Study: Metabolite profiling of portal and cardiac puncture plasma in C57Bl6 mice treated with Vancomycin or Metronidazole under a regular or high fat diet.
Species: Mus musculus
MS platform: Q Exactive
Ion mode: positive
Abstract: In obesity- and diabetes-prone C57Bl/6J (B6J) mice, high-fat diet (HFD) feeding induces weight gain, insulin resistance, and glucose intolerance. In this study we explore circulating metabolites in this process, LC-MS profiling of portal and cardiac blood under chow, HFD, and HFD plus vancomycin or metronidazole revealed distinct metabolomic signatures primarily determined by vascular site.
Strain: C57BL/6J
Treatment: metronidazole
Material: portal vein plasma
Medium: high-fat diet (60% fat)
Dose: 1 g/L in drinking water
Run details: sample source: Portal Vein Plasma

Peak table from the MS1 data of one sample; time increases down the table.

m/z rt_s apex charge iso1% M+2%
497.057 121 4.5e5 - - -
177.042 121 4.3e5 - - -
342.042 121 4.1e5 - - -
179.039 121 3.9e5 - - -
393.047 121 2.9e5 - - -
283.048 121 2.9e5 - - -
287.042 121 2.7e5 - - -
719.052 121 2.3e5 - - -
495.060 121 1.6e5 - - -
711.063 121 1.1e6 - - -
444.054 121 7.4e5 - - -
501.051 121 4.4e5 - - -
285.045 121 4.4e5 - - -
442.056 121 2.8e5 - - -
503.048 121 2.2e5 - - -
102.127 121 8.7e5 1 7 -
336.050 121 5.8e5 - - -
256.174 122 4.7e5 - - -
139.122 122 3.0e5 - - -
143.153 122 3.0e5 - - -
232.153 123 1.1e6 - - -
167.153 123 3.1e5 1 12 -
350.251 123 1.8e5 - - -
690.612 124 1.6e5 - - -
171.185 125 3.8e5 - - -
369.349 125 1.4e6 1 30 -
130.060 127 4.3e5 - - -
85.039 127 2.1e5 - - -
131.533 129 4.5e5 - - -
111.020 129 3.0e5 - - -
240.179 129 1.9e5 - - -
146.979 130 2.5e5 - - -
144.981 131 4.8e5 - - -
624.442 132 2.2e5 - - -
225.998 134 1.3e6 1 9 8
333.188 135 2.9e5 - - -
371.121 137 3.8e5 - - -
389.151 137 1.6e5 1 23 -
373.127 137 2.2e5 - - -
112.075 137 1.5e5 - - -
372.125 138 1.3e6 - - -
394.350 138 1.9e5 1 20 -
380.334 138 5.1e5 1 26 -
195.075 138 1.8e5 - - -
255.157 138 6.5e5 1 13 -
205.106 138 4.9e5 - - -
291.178 138 4.4e5 1 14 -
248.147 138 2.7e5 - - -
313.160 138 1.6e5 - - -
363.307 138 1.5e5 - - -
315.131 138 5.2e5 1 17 -
373.137 138 2.6e5 - - -
256.225 139 6.6e5 1 17 -
137.095 139 3.5e5 - - -
172.169 139 2.3e5 - - -
391.147 139 1.7e5 - - -
109.101 139 1.6e5 - - -
211.168 139 1.6e6 1 11 -
273.252 139 1.5e6 1 15 -
173.116 139 1.4e6 1 10 -
193.158 139 1.1e6 1 15 -
155.106 139 1.0e6 1 11 -
175.147 139 5.0e5 1 15 -
167.106 139 3.4e5 - - -
386.140 139 3.4e5 - - -
261.131 139 3.2e5 - - -
250.176 139 3.2e5 - - -
190.143 139 2.9e5 - - -
211.132 139 2.8e5 - - -
258.204 139 2.4e5 - - -
95.085 139 2.2e5 - - -
154.085 139 2.1e5 - - -
152.070 139 1.9e5 - - -
240.194 139 1.6e5 - - -
116.106 139 1.6e5 - - -
375.152 139 1.6e5 - - -
166.085 139 4.7e5 - - -
179.142 139 3.3e5 - - -
559.170 139 3.3e5 1 24 -
394.223 139 2.4e5 - - -
191.127 139 2.3e5 - - -
326.303 139 1.7e5 - - -
363.152 139 1.6e5 - - -
386.225 139 1.5e5 - - -
153.090 140 1.2e6 1 9 -
197.153 140 4.5e5 - - -
131.106 140 4.5e5 - - -
259.236 140 4.2e5 1 21 -
87.080 140 3.8e5 - - -
377.168 140 3.6e5 1 28 -
105.090 140 3.3e5 - - -
73.064 140 2.7e5 - - -
540.231 140 2.6e5 - - -
466.407 140 2.3e5 - - -
161.132 140 1.9e5 - - -
345.142 140 1.8e5 - - -
115.075 140 1.6e5 - - -
263.147 140 1.5e5 - - -
246.058 140 1.2e6 1 8 -
438.376 140 6.9e5 1 25 -
363.217 140 6.3e5 1 26 -
200.163 140 5.8e5 1 9 -
452.391 140 4.8e5 1 28 -
289.246 140 3.0e5 - - -
217.161 140 2.7e5 - - -
252.215 140 2.4e5 - - -
300.287 140 2.1e5 - - -
287.084 140 2.1e5 - - -
346.146 140 2.1e5 - - -
224.090 140 1.9e5 - - -
215.163 140 1.6e5 - - -
156.039 140 2.6e6 1 6 -
615.428 140 2.2e6 1 36 8
224.184 140 7.2e5 1 12 -
279.091 140 5.4e5 1 17 -
218.153 140 1.9e5 - - -
230.174 140 4.9e5 - - -
159.101 140 2.7e5 - - -
370.059 140 2.3e5 - - -
232.068 140 2.2e5 - - -
378.199 140 2.0e5 - - -
424.360 141 1.1e6 1 24 -
212.163 141 4.2e5 1 17 -
253.053 141 2.0e5 - - -
186.148 141 2.7e5 - - -
244.225 141 3.0e5 1 17 -
274.076 142 1.2e6 1 9 -
139.075 142 6.1e5 - - -
210.111 142 1.6e5 - - -
342.064 142 3.3e5 - - -
174.050 142 3.1e5 1 22 -
424.303 143 8.4e5 - - -
242.210 143 5.6e5 - - -
216.158 143 5.2e5 - - -
191.106 143 4.7e5 - - -
198.148 143 3.4e5 1 12 -
242.173 143 2.8e5 1 15 -
353.245 143 2.1e5 - - -
128.045 143 1.7e5 - - -
302.230 143 4.2e5 1 22 -
217.055 143 3.1e5 - - -
389.266 143 2.3e5 1 31 -
212.091 143 2.1e5 - - -
173.070 144 3.5e5 - - -
425.306 144 2.3e5 - - -
203.076 144 2.1e5 - - -
102.091 144 1.6e5 - - -
361.137 144 1.5e6 1 19 -
172.132 145 5.4e5 - - -
171.148 145 1.1e6 1 11 -
149.026 145 5.7e5 - - -
332.252 146 6.5e5 - - -
219.021 146 5.8e5 1 12 -
184.132 146 3.1e5 - - -
144.981 146 3.0e5 - - -
146.980 146 1.9e5 - - -
288.215 146 6.8e5 - - -
190.085 146 1.9e5 1 18 -
137.070 147 4.4e5 1 8 -
202.143 147 2.8e5 - - -
431.274 148 1.5e5 1 34 -
426.318 148 2.4e6 - - -
373.271 148 1.0e6 - - -
682.121 148 2.8e5 - - -
683.127 148 2.3e5 - - -
391.281 148 1.5e6 1 26 -
244.116 148 1.8e5 - - -
269.184 149 3.3e5 - - -
355.260 149 3.2e5 1 30 -
427.322 150 6.2e5 - - -
374.274 150 2.8e5 1 19 -
258.095 150 2.7e5 - - -
216.194 151 1.1e6 1 14 -
274.199 151 6.1e5 1 17 -
256.189 151 1.5e5 - - -
170.117 151 6.3e5 1 11 9
258.058 152 1.6e6 - - -
128.106 152 2.8e5 - - -
259.061 153 1.8e5 - - -
144.981 153 2.6e5 - - -
200.091 153 1.6e5 - - -
288.198 154 1.1e6 1 11 -
235.168 154 2.7e5 1 18 -
171.075 154 7.7e5 - - -
172.063 155 1.7e5 - - -
260.184 155 1.9e5 - - -
133.104 155 1.6e5 - - -
251.183 155 4.8e5 - - -
319.126 155 1.8e5 - - -
501.051 155 1.7e5 - - -
463.853 156 1.7e5 - - -
132.101 156 2.2e6 - - -
156.101 156 1.0e6 1 10 -
461.855 156 1.6e5 - - -
86.096 156 4.4e5 - - -
177.090 156 8.6e5 1 13 -
288.079 158 1.6e5 - - -
193.142 159 7.9e5 1 10 -
128.045 159 7.1e5 - - -
247.053 159 5.7e5 1 12 7
